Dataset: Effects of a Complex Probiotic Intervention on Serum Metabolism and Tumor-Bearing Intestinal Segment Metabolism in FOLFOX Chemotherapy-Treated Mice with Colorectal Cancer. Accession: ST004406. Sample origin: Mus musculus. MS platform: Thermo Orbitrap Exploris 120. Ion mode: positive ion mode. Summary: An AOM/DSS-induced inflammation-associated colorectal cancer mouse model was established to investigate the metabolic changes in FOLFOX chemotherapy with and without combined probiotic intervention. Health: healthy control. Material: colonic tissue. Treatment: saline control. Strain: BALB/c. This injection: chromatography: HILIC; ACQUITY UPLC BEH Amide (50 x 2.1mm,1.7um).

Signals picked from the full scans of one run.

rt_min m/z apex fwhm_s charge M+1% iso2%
2.91 121.105 1.3e7 7 1 2 -
2.92 181.028 4.5e6 10 - - -
2.93 241.155 2.4e7 3 1 12 -
2.96 204.122 1.8e9 3 1 10 1
2.96 116.070 2.5e8 3 1 5 -
2.96 407.239 2.7e7 3 - - -
2.96 70.065 1.1e7 3 1 6 -
2.96 205.121 8.2e6 3 - - -
2.97 262.165 2.0e7 3 1 12 -
3.00 242.079 1.1e7 3 1 9 7
3.00 191.982 9.9e6 3 - - -
3.00 203.175 6.9e6 3 1 10 -
3.00 314.787 4.3e6 3 - - -
3.01 136.940 1.9e8 2 1 3 18
3.02 530.826 4.4e6 4 1 17 40
3.03 332.894 2.4e8 4 1 7 29
3.03 234.917 2.0e8 4 1 5 22
3.03 430.871 7.6e7 3 1 9 37
3.03 528.848 6.9e7 3 1 11 41
3.03 626.825 4.2e7 3 1 15 39
3.03 372.829 2.1e7 4 1 6 34
3.03 290.883 1.9e7 5 1 5 31
3.03 724.802 1.7e7 3 1 16 55
3.03 470.806 1.6e7 4 1 9 43
3.03 666.760 1.4e7 3 1 16 50
3.03 764.737 1.1e7 3 1 26 -
3.03 822.779 8.3e6 3 1 19 66
3.03 568.783 7.2e6 4 1 11 47
3.03 336.890 7.1e6 4 1 7 -
3.03 862.714 6.3e6 3 1 33 -
3.03 486.837 6.3e6 4 1 9 48
3.03 628.801 5.9e6 4 1 16 49
3.03 532.845 4.7e6 3 1 13 7
3.06 176.875 1.5e8 7 1 1 22
3.06 338.076 1.1e7 3 - - -
3.06 330.819 5.8e6 7 - - -
3.06 436.053 4.5e6 3 - - -
3.07 84.911 6.6e6 5 - - -
3.08 94.929 4.5e7 8 - - -
3.08 104.107 2.7e7 13 - - -
3.08 96.928 6.7e6 8 - - -
3.09 314.787 9.0e6 5 1 3 36
3.10 120.102 5.8e7 5 1 0 -
3.11 248.149 1.4e8 3 1 12 1
3.11 204.123 4.4e6 4 1 10 -
3.12 85.132 4.5e7 2 - - -
3.13 76.076 5.2e7 3 1 3 -
3.13 84.126 1.6e7 2 1 4 3
3.13 151.144 1.4e7 3 1 7 -
3.14 160.200 5.3e7 3 1 6 -
3.14 123.088 8.6e6 3 1 3 8
3.14 159.194 6.8e6 3 - - -
3.16 85.132 1.8e8 4 1 3 -
3.16 169.257 8.6e7 3 1 6 -
3.16 168.251 2.1e7 3 - - -
3.16 205.100 8.8e6 3 - - -
3.16 190.107 6.1e6 3 1 9 -
3.18 166.086 1.1e7 3 1 10 -
3.19 160.097 1.3e7 6 1 7 1
3.19 148.042 7.5e6 5 1 5 5
3.20 245.106 1.1e7 3 1 9 5
3.20 90.055 5.0e6 3 - - -
3.21 143.081 5.9e6 3 1 6 -
3.22 176.128 9.2e7 3 1 9 -
3.22 126.102 1.0e7 3 1 6 -
3.22 158.165 9.1e6 9 1 9 -
3.23 187.107 3.7e7 3 1 8 1
3.25 162.112 1.0e7 3 1 7 -
3.26 174.087 6.6e6 8 1 7 -
3.26 116.070 4.4e6 8 1 5 -
3.27 110.027 5.9e7 2 - - -
3.28 90.055 7.9e7 2 1 3 -
3.28 417.245 3.3e7 2 1 19 -
3.28 132.065 1.9e7 3 - - -
3.28 175.119 9.6e6 3 1 6 -
3.28 192.123 7.7e6 3 - - -
3.29 265.111 1.5e7 3 1 12 4
3.30 134.019 1.5e7 3 - - -
3.30 216.022 4.9e6 3 - - -
3.30 291.021 4.2e6 3 - - -
3.31 298.025 1.4e7 3 1 8 -
3.31 316.921 1.1e7 8 - - -
3.31 321.986 5.2e6 3 - - -
3.33 268.998 2.2e8 3 1 7 1
3.33 104.992 1.8e8 5 1 2 -
3.33 176.040 1.6e8 3 1 4 -
3.33 186.995 1.4e8 5 1 4 1
3.33 351.001 6.4e7 3 1 8 2
3.33 433.004 4.7e7 3 1 12 2
3.33 292.959 4.6e7 5 1 6 2
3.33 226.988 3.2e7 5 1 4 1
3.33 374.962 2.9e7 3 1 8 2
3.33 258.043 2.8e7 3 1 7 -
3.33 515.007 2.2e7 3 1 14 -
3.33 340.046 2.2e7 3 1 8 -
3.33 456.965 1.9e7 3 1 9 2
3.33 538.968 1.4e7 3 1 12 3
3.33 332.952 1.3e7 6 1 5 -
3.33 398.924 1.1e7 5 1 7 -
3.33 422.050 9.3e6 2 - - -
3.33 597.010 9.1e6 3 1 17 -
3.33 620.972 7.7e6 3 1 16 -
3.33 480.927 7.2e6 4 1 9 -
3.33 414.955 5.8e6 4 1 8 -
3.33 562.930 5.5e6 3 1 10 -
3.33 496.958 5.5e6 3 1 18 -
3.33 504.053 5.0e6 2 - - -
3.33 702.975 4.6e6 3 - - -
3.33 287.070 4.0e6 3 - - -
3.34 154.058 2.0e8 3 1 4 -
3.34 136.048 4.1e7 3 1 4 -
3.34 307.110 3.0e7 3 1 9 -
3.34 285.128 1.8e7 3 1 8 -
3.34 329.092 1.5e7 3 - - -
3.34 438.179 1.4e7 3 1 14 -
3.34 364.008 7.8e6 3 1 7 -
3.34 216.033 6.7e6 3 1 4 -
3.34 170.032 6.1e6 3 - - -
3.34 460.161 5.8e6 3 - - -
3.34 298.036 5.5e6 3 - - -
3.34 446.011 5.0e6 3 - - -
3.34 411.095 4.7e6 2 - - -
3.34 282.005 4.3e6 3 - - -
3.34 158.030 4.1e6 3 - - -
3.34 321.997 3.9e6 3 - - -
3.35 132.076 2.5e8 3 1 4 -
3.35 263.146 6.2e7 3 1 8 -
3.35 128.953 4.8e7 5 1 1 -
3.35 416.197 1.3e7 2 - - -
3.35 250.949 1.2e7 6 - - -
3.35 164.029 4.4e6 3 - - -
3.36 168.946 5.6e6 13 - - -
3.37 356.913 4.1e6 9 1 7 -
3.37 422.885 3.9e6 6 - - -
3.38 274.910 1.5e7 6 1 2 2
3.38 234.918 1.5e7 7 1 3 2
3.38 340.882 6.8e6 6 - - -
3.38 323.217 6.6e6 2 - - -
3.38 176.128 5.4e6 4 1 7 -
3.39 162.112 1.9e9 5 1 8 1
3.39 184.094 3.1e7 3 1 8 -
3.39 163.110 5.4e6 5 - - -
3.39 103.039 4.8e6 4 1 5 -
3.45 132.077 8.2e7 7 1 5 1
3.45 192.123 1.9e7 7 1 8 1
3.45 146.092 7.5e6 5 1 5 -
3.48 117.066 2.4e7 3 1 4 -
3.48 122.076 7.0e6 3 - - -
3.48 90.055 6.2e6 3 1 6 -
3.48 121.079 4.1e6 3 - - -
3.50 120.102 2.4e7 13 1 5 -
3.51 158.165 8.8e6 13 - - -
3.54 241.094 3.9e7 3 1 7 1
3.54 148.042 2.5e7 4 1 5 5
3.54 263.076 2.2e7 3 1 7 -
3.54 229.154 1.4e7 3 1 12 -
3.54 87.044 7.7e6 2 1 13 -
3.54 256.094 7.5e6 6 1 8 2
3.54 217.129 5.8e6 3 1 8 4
3.55 147.076 1.8e8 4 1 5 -
3.55 130.050 4.4e7 4 1 5 -
3.55 191.040 1.1e7 3 1 5 -
3.55 279.050 4.7e6 3 1 7 -
3.56 104.070 1.0e8 3 1 5 -
3.56 86.060 1.7e7 3 1 5 -
3.57 110.108 3.9e7 3 1 4 -
3.57 93.082 5.8e6 3 1 4 -
3.57 92.098 4.9e6 3 - - -
3.57 267.134 4.6e6 3 1 15 -
3.57 106.050 4.2e6 5 - - -
3.58 189.123 1.7e7 3 1 8 -
3.58 133.061 5.0e6 6 1 5 -
3.59 241.155 1.8e7 3 1 12 -
3.59 112.087 1.2e7 6 1 5 -
3.60 175.119 7.0e6 9 1 6 -
3.60 170.092 6.4e6 5 1 7 -
3.61 146.117 3.0e8 3 1 8 -
3.61 168.077 7.0e6 3 1 9 -
3.64 176.128 7.8e6 3 1 9 -
3.66 280.092 2.9e8 3 1 9 1
3.66 296.066 5.7e7 3 1 9 7
3.66 104.107 1.8e7 3 - - -
3.66 118.086 1.3e7 3 - - -
3.66 362.083 6.8e6 3 - - -
3.66 221.018 6.5e6 3 - - -
3.67 160.133 1.1e9 3 1 9 -
3.67 537.194 2.3e8 5 1 18 -
3.67 665.746 2.1e7 3 - - -
3.67 101.060 6.8e6 3 - - -
3.68 417.236 2.0e7 3 - - -
3.69 515.212 8.9e8 3 1 18 4
3.69 772.315 8.2e7 3 1 26 7
3.69 104.107 2.2e7 3 1 6 -
3.69 1051.400 1.1e7 3 1 36 -
3.69 1029.418 9.5e6 3 - - -
3.69 810.271 8.8e6 3 1 26 -
3.70 258.109 4.2e9 6 1 9 1
3.70 794.297 8.4e7 4 1 28 6
3.70 553.168 2.6e7 5 - - -
3.70 125.001 6.4e6 6 - - -
3.70 762.271 5.3e6 3 - - -
3.71 483.186 2.4e7 3 1 17 -
3.71 501.197 2.3e7 3 1 14 -
3.71 184.073 1.7e7 6 1 4 -
3.71 284.106 1.6e7 3 - - -
3.71 523.199 1.3e7 3 - - -
3.71 523.178 8.0e6 2 - - -
3.71 262.103 6.0e6 4 - - -
3.71 780.281 5.6e6 2 - - -
3.71 505.169 5.4e6 2 - - -
3.72 226.084 2.8e8 5 1 8 1
3.72 362.083 1.5e7 6 - - -
3.72 495.148 9.8e6 3 1 13 -
3.72 248.066 7.1e6 3 - - -
3.72 248.113 6.3e6 3 - - -
3.74 473.166 9.2e6 3 - - -
3.75 216.063 8.5e7 3 1 6 -
3.75 148.060 8.5e7 3 1 6 1
3.75 431.119 4.3e7 3 1 12 -
3.75 154.074 4.2e7 4 - - -
3.75 646.175 1.7e7 3 1 20 -
3.75 861.231 1.2e7 3 1 31 -
3.75 668.157 1.2e7 3 1 14 -
3.75 883.212 9.8e6 3 1 23 -
3.75 481.152 9.2e6 3 1 15 -
3.75 453.101 9.0e6 3 1 10 -
3.75 198.052 8.9e6 3 - - -
3.75 130.050 8.4e6 3 - - -
3.76 238.045 2.0e7 5 1 6 -
3.76 290.182 5.9e6 5 1 11 -
3.78 260.027 3.9e6 5 - - -
3.79 262.128 3.3e7 3 1 11 -
3.79 162.112 7.6e6 20 1 9 -
3.79 317.193 5.8e6 3 1 13 -
3.79 336.088 5.3e6 9 1 9 -
3.80 276.192 1.3e7 3 1 11 -
3.81 405.209 2.2e7 3 1 18 3
3.81 134.045 5.5e6 6 1 4 -
3.83 283.165 6.7e6 3 - - -
3.86 242.078 3.1e8 3 1 8 1
3.86 264.061 2.0e7 3 1 8 -
3.86 150.112 7.7e6 17 1 7 -
3.86 120.102 6.4e6 16 1 6 -
3.86 276.166 6.1e6 5 1 9 -
3.86 280.035 5.0e6 3 - - -
3.88 175.119 8.0e6 14 - - -
3.88 158.165 7.9e6 11 1 8 -
3.88 132.077 5.8e6 25 - - -
3.88 287.171 4.1e6 3 1 9 -
3.89 200.032 4.6e6 3 - - -
3.91 256.094 3.3e7 5 1 9 -
3.91 260.171 2.9e7 5 1 10 -
3.91 245.113 1.9e7 3 1 11 -
3.91 282.035 1.4e7 5 1 7 2
3.92 260.053 3.5e7 4 1 7 2
3.92 261.144 3.2e7 3 1 11 -
3.92 519.099 8.4e6 3 1 15 -
3.92 276.119 4.8e6 3 1 9 3
3.92 541.081 4.3e6 3 1 13 -
3.94 213.123 2.1e7 5 1 11 -
3.94 308.091 9.2e6 21 1 11 4
3.94 147.076 7.2e6 14 - - -
3.95 401.061 1.6e7 3 1 11 -
3.95 306.075 1.2e7 4 1 10 4
3.95 177.033 5.8e6 4 1 5 4
3.95 423.043 4.3e6 3 - - -
3.96 231.097 4.2e6 5 1 10 -
3.97 156.077 1.5e7 13 1 5 -
3.97 246.156 1.1e7 3 1 9 5
3.98 374.203 4.4e6 3 1 15 -
3.99 147.076 6.7e6 14 - - -
3.99 229.118 4.9e6 3 1 10 -
4.01 565.138 3.9e6 3 1 23 10
4.06 310.176 1.7e7 4 1 15 1
4.07 335.073 8.2e7 3 1 10 3
4.07 357.056 1.2e7 3 1 11 2
4.07 669.140 5.0e6 2 - - -
4.07 691.122 4.9e6 3 - - -
4.08 348.070 3.3e7 5 1 10 2
4.12 568.138 4.3e6 3 1 23 10
4.17 339.097 5.7e6 3 1 12 -
4.18 322.070 1.6e7 3 1 11 -
4.18 247.094 1.5e7 6 1 10 1
4.18 345.071 5.2e6 5 1 11 -
4.19 156.077 1.8e7 11 1 6 1
4.19 158.165 5.5e6 19 1 8 -
4.19 232.140 4.0e6 5 1 9 -
4.25 304.162 6.1e6 3 1 11 -
4.27 277.103 6.2e6 3 1 11 -
4.35 291.130 4.1e6 4 1 10 -
4.36 175.119 9.1e6 21 - - -
4.48 142.026 1.5e7 3 - - -
4.48 233.149 5.1e6 3 1 11 -
4.51 142.026 1.7e7 4 1 2 1
4.55 272.089 7.3e7 6 1 9 2
4.55 290.100 6.7e6 7 1 8 2
4.56 613.159 1.0e7 4 1 27 12
4.63 184.073 9.0e8 7 1 5 1
4.63 367.139 2.0e7 5 1 10 2
4.64 262.051 4.1e7 9 1 4 3
4.64 203.150 2.3e7 19 1 8 -
4.64 206.055 6.8e6 9 1 6 -
4.66 184.081 5.2e6 7 - - -
4.70 437.261 4.5e6 3 2 46 -
4.74 242.642 3.0e7 3 2 25 -
4.74 484.277 6.1e6 3 1 27 4
4.84 175.118 1.3e8 14 1 7 -
4.87 147.113 9.2e6 10 1 7 -
4.89 189.160 7.8e6 8 1 9 -
4.91 260.197 6.1e6 4 1 12 -
4.92 156.077 1.2e7 31 - - -
5.01 246.181 2.7e7 4 1 12 1
5.04 357.250 5.8e6 5 1 17 2
5.21 83.060 3.9e6 50 - - -
5.87 74.096 7.2e6 11 - - -
5.98 74.096 7.8e6 6 - - -
